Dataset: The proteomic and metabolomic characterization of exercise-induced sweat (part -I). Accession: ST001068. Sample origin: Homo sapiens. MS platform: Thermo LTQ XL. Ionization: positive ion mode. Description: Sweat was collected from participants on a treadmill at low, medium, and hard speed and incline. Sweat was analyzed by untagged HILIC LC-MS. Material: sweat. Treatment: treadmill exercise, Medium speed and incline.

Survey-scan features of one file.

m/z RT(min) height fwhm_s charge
73.076 0.03 1.0e5 2 -
74.060 0.05 9.4e4 1 -
90.055 0.11 8.6e4 1 -
73.076 0.13 8.0e4 2 -
86.096 0.17 1.1e5 2 -
73.076 0.21 1.1e5 3 -
116.070 0.24 1.3e5 1 -
90.055 0.25 9.2e4 1 -
87.091 0.25 1.2e5 1 -
86.096 0.30 1.1e5 3 -
116.070 0.35 1.1e5 3 -
73.076 0.39 8.5e4 1 -
74.060 0.46 1.2e5 10 -
90.055 0.46 1.1e5 3 -
86.096 0.50 8.9e4 1 -
87.092 0.55 8.5e4 1 -
90.055 0.58 9.2e4 3 -
116.070 0.63 1.2e5 2 -
367.212 0.63 1.2e5 1 -
73.076 0.71 8.9e4 1 -
90.055 0.77 1.2e5 2 -
144.982 0.79 1.2e5 2 -
90.055 0.83 1.0e5 1 -
62.043 0.91 1.2e5 3 -
106.045 0.91 1.1e5 5 -
87.091 0.97 1.0e5 2 -
212.149 1.00 1.2e5 1 -
86.096 1.04 9.9e4 3 -
87.091 1.06 1.2e5 4 -
212.149 1.11 1.1e5 2 -
118.123 1.14 1.2e5 2 -
78.066 1.16 8.9e4 3 -
124.086 1.17 1.1e5 4 -
86.096 1.17 1.2e5 2 -
83.060 1.20 8.0e4 1 -
186.857 1.26 1.2e5 1 -
79.990 1.26 9.3e4 2 -
186.868 1.27 1.2e5 2 -
74.060 1.28 8.3e4 1 -
283.049 1.28 1.3e5 2 -
74.060 1.32 9.9e4 3 -
79.989 1.33 1.0e5 2 -
140.053 1.34 1.2e5 2 -
124.086 1.38 1.0e5 5 -
74.060 1.38 1.2e5 2 -
90.055 1.39 1.1e5 3 -
87.091 1.42 1.2e5 17 -
90.055 1.43 1.0e5 6 -
186.862 1.52 1.0e5 1 -
86.096 1.55 1.0e5 1 -
261.131 1.60 9.7e4 2 -
124.087 1.61 1.1e5 3 -
86.096 1.62 8.4e4 1 -
86.096 1.66 1.1e5 2 -
90.055 1.69 9.7e4 3 -
124.087 1.86 1.2e5 8 -
104.107 1.87 9.1e4 2 -
246.170 1.93 1.1e5 3 -
90.055 1.93 8.0e4 2 -
86.096 1.98 8.6e4 3 -
124.086 1.99 1.2e5 9 -
73.076 2.01 8.5e4 2 -
75.100 2.02 1.0e5 2 -
217.104 2.04 1.0e5 1 -
86.096 2.06 9.5e4 2 -
116.070 2.08 1.3e5 14 -
217.104 2.11 1.2e5 3 -
72.080 2.12 9.1e4 2 -
104.107 2.13 7.0e4 1 -
124.086 2.15 1.2e5 1 -
186.886 2.18 1.3e5 3 -
86.096 2.19 1.2e5 2 -
90.091 2.19 1.1e5 8 -
73.076 2.20 9.7e4 1 -
143.048 2.22 1.0e5 2 -
124.086 2.23 1.2e5 4 -
86.096 2.23 1.2e5 1 -
143.048 2.24 1.2e5 2 -
74.060 2.28 1.2e5 4 -
74.060 2.31 1.2e5 4 -
124.087 2.31 1.2e5 7 -
86.096 2.32 1.3e5 3 -
72.081 2.37 8.6e4 1 -
90.091 2.38 9.5e4 3 -
86.096 2.38 9.1e4 1 -
116.071 2.44 1.2e5 1 -
87.092 2.46 1.2e5 6 -
186.883 2.49 1.2e5 1 -
87.091 2.52 1.1e5 2 -
87.091 2.55 1.3e5 1 -
90.055 2.58 8.4e4 1 -
186.864 2.62 1.1e5 2 -
90.055 2.65 1.2e5 4 -
124.086 2.66 1.0e5 2 -
90.091 2.67 8.8e4 1 -
87.092 2.73 1.1e5 1 -
74.060 2.83 1.1e5 4 -
174.013 2.89 1.0e5 6 -
195.123 2.93 1.1e5 3 -
74.060 3.04 1.1e5 2 -
87.091 3.07 9.3e4 1 -
61.039 3.08 1.1e5 5 -
72.080 3.10 6.6e4 2 -
186.874 3.16 1.3e5 1 -
87.092 3.16 1.0e5 2 -
217.104 3.17 9.0e4 2 -
73.076 3.18 8.6e4 2 -
133.105 3.22 8.9e4 2 -
124.086 3.24 1.1e5 6 -
87.092 3.25 1.3e5 5 -
87.092 3.28 1.2e5 6 -
186.883 3.33 1.2e5 2 -
90.055 3.34 9.3e4 1 -
166.087 3.37 1.0e5 4 -
427.162 3.40 1.2e5 2 -
87.091 3.40 1.1e5 3 -
90.055 3.41 1.1e5 1 -
92.110 3.41 8.9e4 2 -
195.123 3.42 7.9e4 1 -
125.938 3.43 9.4e4 2 -
124.086 3.43 9.9e4 6 -
87.091 3.48 1.2e5 2 -
195.123 3.49 1.1e5 6 -
87.091 3.52 1.1e5 3 -
90.055 3.54 8.6e4 3 -
74.060 3.58 1.3e5 12 -
139.050 3.64 1.2e5 5 -
353.124 3.64 1.2e5 4 -
74.060 3.65 1.2e5 3 -
62.060 3.69 8.7e4 1 -
74.060 3.72 8.6e4 1 -
90.055 3.75 9.4e4 2 -
87.091 3.76 1.2e5 1 -
233.079 3.77 9.8e4 2 -
80.987 3.80 1.2e5 2 -
139.050 3.80 1.2e5 2 -
74.060 3.81 9.6e4 2 -
61.039 3.81 9.5e4 2 -
90.055 3.82 8.7e4 1 -
90.055 3.87 9.1e4 2 -
156.072 3.87 1.1e5 3 -
77.091 3.88 1.0e5 2 -
86.096 3.90 1.1e5 1 -
74.060 3.90 1.0e5 5 -
86.096 3.93 1.0e5 2 -
90.055 3.94 1.2e5 1 -
124.087 3.96 1.1e5 2 -
86.096 3.97 1.1e5 2 -
61.039 3.97 1.1e5 3 -
70.065 3.97 9.3e4 2 -
374.809 3.98 1.2e5 1 -
74.060 4.00 1.1e5 4 -
90.055 4.04 1.2e5 4 -
61.039 4.07 9.7e4 1 -
90.054 4.12 7.9e4 1 -
124.086 4.15 8.8e4 2 -
90.055 4.16 1.2e5 2 -
165.054 4.18 1.2e5 4 -
74.060 4.21 9.8e4 4 -
61.039 4.21 1.1e5 5 -
191.105 4.25 1.0e5 2 -
61.039 4.28 9.8e4 2 -
74.060 4.31 1.2e5 3 -
277.106 4.31 9.4e4 1 -
86.096 4.32 1.2e5 10 -
86.096 4.37 1.1e5 1 -
90.055 4.40 1.1e5 4 -
124.087 4.41 1.2e5 6 -
61.039 4.44 1.0e5 6 -
74.060 4.45 1.1e5 8 -
90.055 4.46 1.2e5 5 -
86.096 4.48 1.2e5 7 -
87.091 4.48 1.1e5 3 -
62.060 4.49 1.2e5 5 -
74.060 4.50 1.3e5 3 -
61.039 4.50 8.1e4 1 -
186.883 4.53 1.2e5 1 -
233.078 4.57 8.1e4 2 -
87.091 4.59 9.5e4 1 -
124.087 4.60 1.2e5 6 -
72.081 4.60 1.2e5 3 -
176.139 4.61 1.2e5 1 -
74.060 4.64 8.8e4 3 -
174.937 4.66 1.1e5 2 -
86.096 4.77 1.2e5 1 -
295.942 4.78 1.2e5 1 -
186.881 4.85 1.3e5 1 -
72.080 4.94 9.9e4 1 -
72.080 5.01 1.2e5 2 -
294.938 5.03 1.2e5 1 -
124.100 5.06 1.3e5 9 -
106.045 5.07 1.2e5 2 -
72.081 5.10 8.7e4 2 -
61.039 5.11 6.9e4 2 -
87.092 5.14 1.3e5 6 -
73.076 5.14 1.0e5 2 -
124.086 5.14 9.5e4 2 -
86.096 5.14 1.1e5 1 -
72.080 5.16 1.2e5 1 -
90.091 5.18 9.0e4 1 -
195.122 5.23 9.6e4 3 -
72.081 5.25 9.3e4 2 -
86.096 5.26 1.2e5 6 -
124.086 5.27 1.1e5 3 -
195.122 5.31 1.1e5 6 -
86.096 5.34 1.0e5 4 -
73.076 5.34 1.0e5 2 -
75.100 5.34 7.7e4 1 -
72.080 5.35 1.1e5 2 -
90.976 5.40 1.2e5 2 -
72.081 5.40 9.6e4 2 -
86.096 5.43 9.4e4 2 -
72.081 5.46 9.6e4 4 -
124.087 5.52 9.1e4 2 -
125.075 5.52 7.0e4 1 -
75.100 5.57 9.2e4 2 -
65.019 5.60 9.3e4 2 -
61.039 5.64 9.7e4 2 -
62.060 5.65 1.3e5 6 -
226.953 5.65 9.5e4 1 -
86.096 5.65 1.1e5 4 -
94.062 5.66 1.0e5 1 -
65.019 5.66 9.1e4 2 -
124.087 5.67 1.3e5 3 -
120.065 5.68 7.9e4 1 -
195.122 5.70 1.2e5 2 -
75.100 5.72 1.1e5 8 -
65.019 5.72 9.3e4 1 -
195.122 5.75 1.2e5 5 -
90.091 5.75 1.0e5 2 -
72.081 5.76 9.3e4 1 -
60.044 5.77 1.1e5 3 -
186.872 5.81 1.2e5 1 -
120.065 5.85 1.2e5 2 -
72.081 5.87 1.2e5 3 -
75.099 5.89 9.1e4 1 -
120.065 5.92 1.0e5 2 -
61.039 5.95 9.1e4 4 -
75.099 5.97 1.0e5 2 -
86.096 5.97 1.0e5 2 -
72.081 6.04 1.3e5 7 -
139.119 6.10 1.2e5 1 -
124.086 6.10 1.2e5 3 -
73.076 6.21 8.8e4 1 -
186.857 6.27 1.3e5 2 -
86.096 6.31 1.3e5 1 -
83.060 6.34 8.2e4 2 -
86.096 6.35 9.1e4 1 -
177.086 6.37 1.1e5 2 -
139.119 6.39 1.2e5 2 -
75.100 6.50 1.1e5 1 -
76.039 6.61 1.2e5 3 -
139.118 6.65 1.1e5 1 -
60.081 6.74 1.1e5 2 -
86.096 7.14 1.2e5 2 -
186.862 7.23 1.2e5 1 -
139.119 7.25 1.3e5 3 -
86.096 7.42 1.2e5 2 -
139.118 7.46 9.6e4 1 -
70.065 7.62 1.2e5 4 -
124.086 7.68 1.2e5 2 -
72.081 7.74 1.2e5 2 -
73.076 7.80 1.3e5 1 -
106.049 7.88 1.2e5 1 -
72.080 7.95 1.2e5 2 -
73.076 8.07 1.1e5 1 -
139.119 8.12 1.2e5 2 -
72.081 8.21 1.2e5 1 -
124.087 8.24 1.1e5 2 -
72.081 8.50 9.9e4 2 -
124.087 8.50 1.2e5 1 -
86.096 8.62 1.2e5 1 -
124.087 8.67 1.1e5 1 -
73.076 8.95 1.2e5 2 -
124.087 8.95 1.1e5 2 -
90.091 9.10 1.3e5 2 -
83.061 9.12 1.1e5 1 -
90.091 9.30 1.3e5 3 -
72.080 9.56 1.2e5 1 -
116.070 9.76 1.3e5 2 -
83.061 9.90 1.2e5 2 -
72.081 9.96 1.2e5 1 -
116.070 10.04 1.2e5 2 -
90.091 10.15 1.2e5 2 -
70.065 11.18 1.2e5 1 -
97.039 11.28 1.2e5 2 -
124.087 12.68 1.2e5 1 -
79.990 12.79 1.3e5 2 -
87.091 13.24 1.2e5 2 -
90.092 13.24 1.2e5 1 -
87.092 13.42 1.2e5 3 -
90.091 13.56 9.6e4 2 -
86.096 13.61 1.2e5 3 -
79.989 13.63 9.2e4 1 -
70.065 13.67 1.2e5 2 -
90.091 13.68 1.1e5 3 -
86.096 13.72 1.2e5 4 -
72.081 13.72 1.2e5 1 -
186.899 13.77 1.2e5 1 -
87.092 13.77 1.2e5 3 -
70.065 13.85 1.2e5 8 -
86.096 13.97 1.1e5 1 -
186.860 14.00 1.3e5 2 -
87.092 14.01 1.0e5 1 -
86.096 14.04 1.2e5 6 -
75.100 14.06 1.1e5 2 -
76.039 14.11 9.0e4 2 -
87.092 14.24 1.0e5 2 -
75.100 14.26 1.1e5 4 -
195.122 14.31 1.2e5 6 -
61.039 14.36 9.8e4 1 -
75.099 14.38 1.0e5 1 -
83.060 14.48 9.8e4 1 -
75.100 14.50 1.2e5 6 -
73.076 14.59 9.8e4 1 -
70.065 14.61 8.5e4 1 -
83.060 14.61 1.1e5 3 -
70.065 14.65 1.3e5 4 -
61.039 14.67 1.2e5 1 -
139.118 14.69 1.1e5 2 -
70.065 14.79 1.1e5 3 -
73.076 14.79 1.0e5 3 -
195.122 14.86 1.3e5 5 -
75.100 14.88 8.4e4 2 -
70.065 14.92 1.1e5 2 -
195.121 14.93 1.2e5 1 -
195.122 14.96 1.0e5 1 -
217.105 15.00 1.2e5 2 -
73.076 15.01 8.4e4 1 -
75.100 15.05 9.2e4 2 -
83.060 15.08 1.2e5 4 -
70.065 15.08 1.1e5 2 -
195.122 15.19 1.1e5 2 -
86.096 15.29 1.2e5 1 -
195.123 15.30 1.2e5 2 -
83.060 15.32 1.3e5 2 -
186.888 15.33 1.2e5 1 -
195.122 15.42 9.4e4 1 -
83.060 15.43 1.1e5 1 -
75.100 15.43 9.7e4 2 -
70.065 15.45 1.0e5 1 -
73.076 15.48 8.7e4 2 -
83.060 15.49 9.4e4 2 -
186.852 15.53 9.4e4 1 -
186.887 15.53 1.1e5 3 -
195.122 15.55 8.6e4 1 -
83.060 15.56 1.3e5 4 -
186.868 15.56 1.2e5 2 -
73.075 15.56 9.3e4 1 -
186.853 15.61 9.4e4 1 -
75.099 15.63 8.2e4 2 -
73.076 15.65 7.3e4 2 -
186.866 15.71 1.2e5 1 -
195.122 15.75 1.1e5 2 -
75.100 15.81 1.2e5 2 -
186.871 15.84 1.3e5 2 -
83.060 15.94 1.2e5 3 -
86.096 15.98 1.0e5 3 -
86.096 16.03 1.2e5 1 -
87.092 16.04 1.0e5 1 -
70.065 16.06 9.5e4 1 -
86.096 16.06 1.1e5 3 -
83.060 16.07 9.4e4 1 -
70.065 16.13 9.0e4 1 -
73.076 16.20 1.1e5 3 -
83.060 16.22 1.1e5 1 -
195.123 16.40 9.4e4 4 -
195.124 16.46 7.4e4 1 -
74.060 16.49 9.0e4 1 -
186.887 16.51 1.1e5 1 -
74.060 16.62 1.2e5 9 -
186.884 16.68 1.2e5 1 -
83.060 16.69 1.1e5 1 -
74.060 16.73 1.3e5 4 -
124.087 16.73 1.3e5 2 -
186.870 16.73 1.3e5 2 -
73.076 16.78 8.3e4 1 -
86.096 16.79 1.1e5 2 -
124.086 16.83 8.8e4 1 -
86.096 16.83 1.1e5 2 -
83.060 16.88 1.1e5 2 -
86.096 16.91 1.2e5 2 -
74.060 16.91 1.1e5 3 -
124.086 16.92 1.3e5 7 -
86.096 16.96 1.2e5 2 -
74.060 16.98 1.2e5 5 -
86.096 17.02 1.1e5 2 -
195.122 17.03 9.6e4 1 -
83.060 17.04 9.4e4 1 -
87.091 17.24 1.2e5 7 -
83.060 17.24 1.0e5 2 -
74.060 17.24 1.3e5 5 -
86.096 17.25 1.2e5 3 -
186.860 17.29 1.3e5 2 -
70.065 17.34 8.8e4 4 -
73.076 17.36 9.4e4 1 -
86.096 17.45 1.2e5 1 -
86.096 17.48 1.0e5 1 -
87.091 17.53 9.8e4 3 -
86.096 17.53 9.8e4 5 -
